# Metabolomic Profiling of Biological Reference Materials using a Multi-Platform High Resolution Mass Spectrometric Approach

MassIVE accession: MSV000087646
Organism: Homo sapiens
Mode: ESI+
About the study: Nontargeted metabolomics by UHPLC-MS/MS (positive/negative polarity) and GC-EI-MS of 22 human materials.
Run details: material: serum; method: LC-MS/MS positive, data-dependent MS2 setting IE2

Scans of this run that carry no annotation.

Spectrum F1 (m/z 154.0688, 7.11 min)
mz_values: [92.049, 108.044, 111.063, 123.027, 127.058, 135.946, 136.039, 137.043, 154.069]
intensity_values: [1, 1, 1, 1, 1, 1, 1, 1, 100]

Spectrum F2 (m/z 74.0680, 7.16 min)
mz_values: [54.042, 55.935, 56.050, 56.058, 57.034, 59.521, 68.526, 71.029, 74.068]
intensity_values: [3, 4, 18, 100, 5, 4, 4, 3, 27]

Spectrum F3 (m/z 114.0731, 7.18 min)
mz_values: [55.935, 68.050, 70.065, 72.081, 72.937, 73.047, 86.071, 90.948, 91.057, 108.958]
intensity_values: [1, 1, 1, 2, 100, 3, 1, 67, 14, 16]

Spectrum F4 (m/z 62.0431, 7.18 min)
mz_values: [51.029, 51.397, 57.436, 59.521, 62.043]
intensity_values: [3, 3, 3, 9, 100]

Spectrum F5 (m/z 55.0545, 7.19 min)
mz_values: [51.023, 53.003, 53.039, 55.055]
intensity_values: [1, 19, 37, 100]

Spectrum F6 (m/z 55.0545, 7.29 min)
mz_values: [51.023, 53.002, 53.039, 55.054]
intensity_values: [2, 17, 41, 100]

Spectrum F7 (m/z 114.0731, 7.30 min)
mz_values: [55.935, 68.049, 72.081, 72.937, 73.047, 86.071, 90.948, 91.057, 108.958]
intensity_values: [2, 2, 2, 100, 4, 2, 66, 16, 17]

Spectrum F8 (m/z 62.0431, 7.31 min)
mz_values: [51.652, 52.147, 55.861, 59.521, 62.043]
intensity_values: [3, 3, 3, 5, 100]

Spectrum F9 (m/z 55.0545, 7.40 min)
mz_values: [51.023, 53.003, 53.039, 55.055]
intensity_values: [2, 20, 39, 100]

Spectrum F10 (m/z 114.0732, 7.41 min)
mz_values: [55.054, 55.935, 68.050, 72.081, 72.937, 73.047, 86.071, 90.948, 91.057, 108.958]
intensity_values: [1, 2, 2, 4, 100, 3, 2, 68, 18, 17]

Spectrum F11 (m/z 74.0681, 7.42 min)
mz_values: [53.845, 54.042, 56.050, 56.058, 57.034, 57.045, 59.521, 60.520, 68.526, 71.029, 72.028, 74.068]
intensity_values: [4, 4, 26, 100, 10, 4, 4, 5, 7, 6, 5, 22]

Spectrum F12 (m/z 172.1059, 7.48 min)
mz_values: [106.065, 109.074, 113.069, 126.101, 127.012, 134.060, 135.068, 137.069, 148.977, 155.007, 155.079, 172.106]
intensity_values: [3, 2, 1, 100, 4, 8, 10, 3, 2, 5, 2, 5]
